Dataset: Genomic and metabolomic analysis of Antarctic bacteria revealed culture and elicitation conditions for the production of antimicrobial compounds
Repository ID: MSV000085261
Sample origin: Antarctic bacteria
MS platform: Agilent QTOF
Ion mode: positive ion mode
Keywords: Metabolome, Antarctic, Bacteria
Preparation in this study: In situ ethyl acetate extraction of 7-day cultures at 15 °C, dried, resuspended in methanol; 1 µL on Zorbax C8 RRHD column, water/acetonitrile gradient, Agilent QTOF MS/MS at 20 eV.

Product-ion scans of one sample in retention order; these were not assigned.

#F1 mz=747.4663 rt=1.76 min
275.180 31
366.196 22
475.335 25
557.001 6
702.097 22
703.721 14
747.470 999

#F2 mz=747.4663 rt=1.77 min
221.186 45
364.249 32
376.255 20
448.000 49
514.975 20
589.368 15
612.798 9
743.027 9
743.537 8
747.475 999

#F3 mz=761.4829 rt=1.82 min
220.152 10
362.230 17
415.662 26
430.921 11
475.320 20
576.818 21
649.805 9
698.447 11
715.475 7
715.960 7
759.423 6
761.485 999

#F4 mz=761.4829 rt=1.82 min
160.037 7
312.933 8
380.227 6
432.105 9
452.120 11
475.315 34
618.404 7
647.371 20
705.235 6
716.473 7
734.552 20
761.486 999

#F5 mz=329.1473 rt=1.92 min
87.061 170
91.052 340
125.015 38
173.100 18
174.093 64
210.110 89
221.088 122
222.102 110
271.037 47
311.138 431
312.141 255
312.210 15
312.342 39
312.913 38
314.251 37
329.150 999

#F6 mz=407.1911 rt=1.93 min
87.041 180
115.076 85
159.032 71
163.116 115
179.115 30
238.179 100
258.082 142
291.080 89
333.111 91
333.197 54
336.378 42
351.124 175
407.191 999

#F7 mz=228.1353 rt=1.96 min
57.068 75
103.070 23
131.087 71
133.067 88
141.069 89
150.096 131
175.154 87
184.864 29
198.095 31
200.144 52
201.105 51
228.138 999

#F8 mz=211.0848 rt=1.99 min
57.063 367
87.016 311
115.046 290
138.907 428
143.081 73
158.023 226
168.061 141
169.069 999
194.081 237
195.083 366

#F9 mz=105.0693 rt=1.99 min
51.017 71
77.034 999
78.034 194
79.049 895
80.049 160

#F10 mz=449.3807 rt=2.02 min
225.197 999
226.198 200
311.251 61
314.113 25
325.180 59
329.162 57
382.201 22
406.724 47
411.281 43

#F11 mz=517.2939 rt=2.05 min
81.075 60
88.076 60
110.106 138
121.065 92
139.081 147
143.020 32
159.031 134
163.147 32
171.062 59
173.077 50
189.110 25
192.101 24
231.042 63
231.154 74
237.116 30
240.766 55
253.123 115
260.023 43
267.125 55
268.137 23
269.134 29
299.087 58
326.191 43
353.226 145
357.186 999
357.260 23
358.189 171
359.161 30
373.223 85
375.191 50
412.147 94
419.220 56
517.292 332

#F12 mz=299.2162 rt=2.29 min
140.064 47
243.131 52
244.148 53
282.280 48
283.052 61
283.276 61
289.160 59
299.218 999

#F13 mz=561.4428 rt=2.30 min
89.056 34
153.042 96
209.111 23
324.799 13
333.146 8
336.157 21
385.110 12
437.203 23
527.426 11
544.361 20
547.367 9
552.873 39
561.446 999

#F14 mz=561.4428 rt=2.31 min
57.071 136
67.054 8
140.069 55
144.072 42
177.108 90
196.124 32
270.893 105
278.178 27
288.914 12
297.087 29
303.211 69
305.994 29
335.316 11
358.142 41
359.196 61
372.189 57
461.372 57
463.179 34
529.229 63
547.334 51
561.445 999

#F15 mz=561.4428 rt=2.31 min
57.067 169
67.054 78
81.031 105
98.063 148
112.109 60
116.057 66
121.095 221
138.052 370
141.069 155
190.121 139
203.909 102
242.277 147
266.160 66
339.279 188
529.293 101
544.086 47
544.450 13
545.251 47
545.460 53
561.448 999

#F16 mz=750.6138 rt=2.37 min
123.112 60
135.116 81
150.058 197
190.085 98
192.183 53
222.122 177
315.296 46
329.220 20
340.232 41
341.311 41
449.316 57
464.347 19
586.450 15
626.475 58
668.521 60
748.476 50
750.613 999

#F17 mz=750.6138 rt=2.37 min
95.083 238
133.078 118
149.133 111
150.051 630
177.164 68
183.105 110
190.086 210
217.197 172
219.123 82
225.885 54
227.196 107
245.227 121
258.152 113
277.224 153
314.215 80
327.220 109
329.227 238
330.249 70
342.244 115
360.258 156
371.182 174
382.353 153
386.315 69
395.359 134
396.293 154
411.302 68
414.337 81
477.434 113
491.375 154
516.358 92
545.498 100
584.442 71
600.459 143
732.628 101
733.595 116
750.616 999

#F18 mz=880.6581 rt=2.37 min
204.062 16
305.163 57
362.250 6
751.629 20
880.661 999

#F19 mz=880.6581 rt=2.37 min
524.126 83
541.396 118
873.561 91
880.661 999

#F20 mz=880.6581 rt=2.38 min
57.031 132
107.084 152
120.102 157
149.134 115
240.729 22
349.000 108
709.387 93
772.860 41
773.591 109
844.672 148
847.241 54
862.626 97
862.710 57
863.625 164
863.654 107
864.665 175
880.665 999

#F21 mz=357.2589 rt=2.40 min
57.072 152
67.051 412
88.076 169
119.082 205
135.178 29
163.001 173
163.107 92
189.031 409
204.146 140
217.059 285
219.172 313
262.250 75
317.111 286
357.256 999

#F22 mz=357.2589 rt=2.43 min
57.069 67
151.143 5
339.293 41
341.398 76
357.255 999

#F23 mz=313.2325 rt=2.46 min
85.100 176
88.076 246
89.057 207
150.056 267
184.169 129
197.074 166
211.061 121
313.230 999

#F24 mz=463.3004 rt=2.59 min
68.017 36
83.004 238
95.079 25
98.029 190
125.049 392
126.024 343
127.028 300
128.034 166
142.057 146
156.069 437
184.101 241
185.026 178
186.088 175
200.088 290
337.139 70
338.156 156
377.182 160
421.215 122
460.549 19
463.296 999

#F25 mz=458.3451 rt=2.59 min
57.066 70
89.053 266
91.048 95
121.056 98
133.077 290
165.082 84
177.106 47
209.110 48
227.122 29
291.238 66
315.173 502
316.169 36
317.203 36
319.090 44
335.244 134
401.197 79
401.276 21
441.316 999
442.314 430
443.334 153

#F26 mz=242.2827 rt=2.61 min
57.065 327
58.063 233
71.077 999
85.092 105

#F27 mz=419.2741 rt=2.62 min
71.077 718
87.032 999
89.054 470
90.055 424
111.112 422
177.097 565
206.102 190
217.188 203
239.144 661
252.179 169
271.251 414
279.189 304
298.169 114
315.269 140
315.947 172
377.255 292
379.891 83
401.078 253
403.304 361

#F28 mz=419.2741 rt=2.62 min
85.091 246
87.035 668
89.049 727
99.108 346
111.102 139
133.073 999
139.062 65
150.040 280
191.172 149
239.131 83
251.751 26
289.279 88

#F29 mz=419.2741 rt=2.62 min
59.042 378
69.028 546
71.076 977
81.061 230
87.036 999
93.064 176
97.096 271
98.027 275
98.075 173
107.080 91
108.034 113
109.089 331
138.081 252
149.122 79
150.047 442
172.101 277
187.058 173
211.051 63
228.126 136
268.195 212
292.157 160
293.138 217

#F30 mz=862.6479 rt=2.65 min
140.073 999

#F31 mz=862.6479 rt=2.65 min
160.044 252
639.377 202
657.825 31
808.612 74
862.641 999

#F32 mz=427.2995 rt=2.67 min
261.217 24
271.148 58
281.160 42
411.162 16
411.232 11
411.306 70
413.296 29
427.301 999

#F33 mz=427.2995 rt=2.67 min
83.051 19
85.101 152
121.069 29
149.079 44
158.962 91
165.084 111
177.107 35
205.078 46
231.132 11
240.086 34
271.161 108
272.149 26
277.797 29
341.208 32
382.929 16
401.302 26
409.265 49
427.299 999

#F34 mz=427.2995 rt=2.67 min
57.068 999
91.020 323
135.079 154
164.112 94
216.158 229
230.248 335
231.138 234
293.139 374
324.325 216
371.216 26

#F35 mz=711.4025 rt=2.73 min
433.214 17
519.442 17
595.334 11
685.886 81
695.455 8
711.403 999

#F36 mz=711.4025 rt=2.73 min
81.073 33
233.152 50
233.173 28
314.272 24
325.272 20
396.212 28
421.285 69
520.312 10
551.557 16
553.053 28
554.533 23
594.694 51
611.302 26
711.404 999

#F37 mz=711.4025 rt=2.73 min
95.049 35
97.062 113
97.103 32
155.144 25
206.112 39
213.069 25
213.165 24
283.269 19
327.120 61
401.232 39
401.267 35
433.171 70
460.299 60
519.262 82
545.451 44
566.477 25
571.484 113
583.323 52
611.342 46
612.713 48
655.289 13
655.347 121
656.353 56
657.345 38
676.322 118
709.568 8
709.603 30
711.405 999

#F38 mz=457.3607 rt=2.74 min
86.100 88
90.063 86
119.083 74
133.086 31
153.133 39
165.084 153
177.113 77
179.089 45
189.100 119
203.134 52
205.011 68
232.154 51
271.100 28
315.178 42
316.175 25
411.239 48
428.231 78
454.699 38
457.364 999

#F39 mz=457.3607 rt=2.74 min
57.069 104
82.062 497
96.085 510
139.078 202
152.955 415
156.177 348
194.074 342
220.108 999
263.121 153
275.140 442
329.086 567
411.267 424
415.774 298
416.127 261
433.335 51
457.365 959

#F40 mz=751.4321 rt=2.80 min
87.045 839
296.157 644
584.385 563
666.358 279
693.623 775
694.572 999
724.413 847
725.388 346
748.748 316
